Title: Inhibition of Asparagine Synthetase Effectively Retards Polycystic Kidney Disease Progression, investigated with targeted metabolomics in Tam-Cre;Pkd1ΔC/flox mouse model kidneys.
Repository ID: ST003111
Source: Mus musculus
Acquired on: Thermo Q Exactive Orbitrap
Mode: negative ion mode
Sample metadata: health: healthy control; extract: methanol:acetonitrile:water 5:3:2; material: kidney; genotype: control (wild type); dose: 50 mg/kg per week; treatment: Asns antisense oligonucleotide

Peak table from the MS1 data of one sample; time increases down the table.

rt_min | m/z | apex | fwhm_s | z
3.75 | 806.498 | 1.3e5 | 2 | 1
3.75 | 271.119 | 1.3e5 | 3 | -
3.75 | 229.108 | 1.2e5 | 4 | -
3.75 | 760.513 | 1.2e5 | 3 | -
3.75 | 303.109 | 1.2e5 | 2 | -
3.75 | 861.549 | 1.1e5 | 1 | -
3.75 | 786.508 | 1.1e5 | 2 | 1
3.75 | 90.059 | 1.1e5 | 1 | -
3.75 | 241.108 | 1.0e5 | 4 | -
3.75 | 528.310 | 9.7e4 | 4 | -
3.75 | 145.087 | 9.6e4 | 2 | -
3.75 | 742.537 | 8.9e4 | 2 | -
3.75 | 287.994 | 8.8e4 | 8 | -
3.75 | 245.067 | 8.8e4 | 3 | -
3.75 | 219.088 | 8.6e4 | 3 | -
3.75 | 132.030 | 8.5e4 | 1 | -
3.75 | 131.071 | 8.4e4 | 2 | -
3.75 | 170.046 | 8.3e4 | 1 | -
3.75 | 201.113 | 8.1e4 | 6 | -
3.75 | 343.995 | 8.0e4 | 1 | -
3.75 | 758.498 | 7.9e4 | 2 | -
3.75 | 289.093 | 7.8e4 | 4 | -
3.75 | 301.129 | 7.8e4 | 5 | -
3.75 | 275.114 | 7.6e4 | 5 | -
3.76 | 155.002 | 8.2e5 | 3 | -
3.76 | 854.592 | 6.5e5 | 2 | 1
3.76 | 299.099 | 4.4e5 | 28 | -
3.76 | 736.492 | 4.2e5 | 2 | 1
3.76 | 760.492 | 3.4e5 | 2 | 1
3.76 | 878.592 | 3.2e5 | 2 | 1
3.76 | 134.047 | 2.0e5 | 3 | -
3.76 | 172.958 | 1.9e5 | 2 | -
3.76 | 210.008 | 1.5e5 | 1 | -
3.76 | 814.560 | 1.4e5 | 3 | 1
3.76 | 240.077 | 1.3e5 | 4 | -
3.76 | 901.509 | 1.3e5 | 3 | -
3.76 | 845.566 | 1.2e5 | 3 | -
3.76 | 222.121 | 9.5e4 | 1 | -
3.76 | 245.139 | 8.1e4 | 2 | -
3.76 | 313.079 | 8.1e4 | 5 | -
3.76 | 876.576 | 7.7e4 | 2 | -
3.76 | 688.581 | 7.6e4 | 2 | -
3.76 | 97.328 | 7.2e4 | 4 | -
3.76 | 850.560 | 7.8e5 | 2 | 1
3.76 | 828.577 | 7.8e5 | 2 | 1
3.76 | 792.532 | 5.1e5 | 2 | 1
3.76 | 892.607 | 4.3e5 | 2 | 1
3.76 | 127.001 | 3.2e5 | 2 | -
3.76 | 90.731 | 2.5e5 | 2 | -
3.76 | 790.561 | 2.0e5 | 2 | 1
3.76 | 761.581 | 1.8e5 | 2 | 1
3.76 | 890.591 | 1.7e5 | 3 | 1
3.76 | 766.539 | 1.5e5 | 3 | -
3.76 | 89.174 | 1.5e5 | 2 | -
3.76 | 819.551 | 1.5e5 | 4 | -
3.76 | 776.544 | 1.1e5 | 3 | 1
3.76 | 747.566 | 1.1e5 | 4 | 1
3.76 | 366.217 | 1.0e5 | 3 | -
3.76 | 90.843 | 1.0e5 | 2 | -
3.76 | 792.575 | 1.0e5 | 1 | -
3.76 | 818.547 | 8.1e4 | 4 | -
3.76 | 93.846 | 7.4e4 | 2 | -
3.76 | 800.544 | 7.4e4 | 3 | -
3.78 | 153.869 | 1.3e5 | 3 | -
3.78 | 155.866 | 8.4e4 | 2 | -
3.78 | 347.003 | 2.6e5 | 2 | -
3.78 | 348.998 | 9.5e4 | 2 | -
3.78 | 160.936 | 5.1e5 | 1 | -
3.78 | 234.976 | 2.0e5 | 2 | -
3.78 | 119.035 | 1.5e5 | 13 | -
3.78 | 125.900 | 7.8e4 | 8 | -
3.79 | 452.278 | 8.2e5 | 2 | 1
3.79 | 127.001 | 7.7e5 | 2 | 1
3.79 | 602.346 | 6.0e5 | 1 | 1
3.79 | 588.331 | 3.0e5 | 1 | 1
3.79 | 144.923 | 1.4e5 | 3 | -
3.79 | 156.991 | 1.3e5 | 4 | -
3.79 | 201.025 | 1.3e5 | 1 | -
3.79 | 187.010 | 8.2e4 | 1 | -
3.79 | 236.971 | 7.5e4 | 2 | -
3.79 | 626.346 | 8.7e5 | 1 | 1
3.79 | 612.331 | 5.1e5 | 1 | 1
3.79 | 132.900 | 2.4e5 | 10 | -
3.79 | 162.931 | 2.1e5 | 1 | -
3.79 | 343.995 | 1.7e5 | 2 | -
3.80 | 171.103 | 2.7e5 | 2 | -
3.80 | 123.902 | 1.7e5 | 11 | -
3.80 | 429.213 | 8.6e4 | 2 | -
3.80 | 122.970 | 6.5e5 | 1 | -
3.80 | 278.870 | 5.5e5 | 1 | -
3.80 | 96.960 | 4.7e5 | 2 | -
3.80 | 118.924 | 3.5e5 | 2 | -
3.80 | 280.866 | 2.2e5 | 1 | -
3.80 | 242.176 | 1.8e5 | 1 | -
3.80 | 238.912 | 1.8e5 | 2 | -
3.80 | 240.908 | 1.7e5 | 2 | -
3.80 | 201.893 | 1.6e5 | 1 | -
3.80 | 554.346 | 1.4e5 | 5 | 1
3.80 | 180.941 | 1.2e5 | 1 | -
3.80 | 279.870 | 1.1e5 | 1 | -
